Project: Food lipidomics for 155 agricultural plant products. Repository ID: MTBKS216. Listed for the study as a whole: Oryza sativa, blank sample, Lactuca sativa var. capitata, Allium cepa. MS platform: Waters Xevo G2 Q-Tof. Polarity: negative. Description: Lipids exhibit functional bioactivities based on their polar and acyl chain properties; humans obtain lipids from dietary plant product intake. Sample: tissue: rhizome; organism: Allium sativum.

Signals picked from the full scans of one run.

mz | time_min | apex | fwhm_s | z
142.882 | 0.06 | 1.3e2 | 2 | -
160.843 | 0.06 | 4.2e2 | 1 | -
182.915 | 0.06 | 2.6e2 | 2 | -
178.979 | 0.06 | 2.4e2 | 2 | -
136.868 | 0.07 | 2.3e2 | 1 | -
320.710 | 0.07 | 2.2e2 | 4 | -
206.975 | 0.08 | 3.2e2 | 1 | -
102.949 | 0.08 | 2.6e2 | 1 | -
263.893 | 0.09 | 1.5e2 | 1 | -
182.918 | 0.09 | 1.8e2 | 4 | -
107.025 | 0.09 | 1.5e2 | 1 | -
149.909 | 0.09 | 2.4e2 | 1 | -
106.041 | 0.09 | 2.1e2 | 1 | -
221.840 | 0.10 | 3.9e2 | 3 | -
278.745 | 0.10 | 1.4e2 | 2 | -
144.887 | 0.10 | 1.4e2 | 2 | -
125.872 | 0.11 | 1.3e2 | 4 | -
180.921 | 0.11 | 3.4e2 | 2 | -
107.023 | 0.11 | 1.8e2 | 3 | -
261.888 | 0.11 | 1.8e2 | 2 | -
166.912 | 0.11 | 1.2e2 | 3 | -
122.893 | 0.11 | 3.9e2 | 2 | -
178.976 | 0.12 | 3.5e2 | 1 | -
320.717 | 0.12 | 2.4e2 | 2 | -
221.853 | 0.12 | 1.3e2 | 2 | -
160.840 | 0.13 | 3.3e2 | 4 | -
206.974 | 0.13 | 2.5e2 | 2 | -
137.008 | 0.13 | 1.8e2 | 2 | -
109.038 | 0.14 | 4.8e2 | 1 | -
210.953 | 0.14 | 3.0e2 | 1 | -
195.905 | 0.14 | 4.5e2 | 1 | -
160.846 | 0.14 | 3.0e2 | 1 | -
130.036 | 0.14 | 1.4e2 | 3 | -
137.033 | 0.14 | 1.3e2 | 2 | -
124.890 | 0.14 | 1.1e2 | 1 | -
243.897 | 0.15 | 1.4e2 | 1 | -
106.041 | 0.15 | 2.7e2 | 2 | -
276.742 | 0.15 | 1.6e2 | 2 | -
261.892 | 0.16 | 2.2e2 | 3 | -
224.898 | 0.16 | 1.1e2 | 2 | -
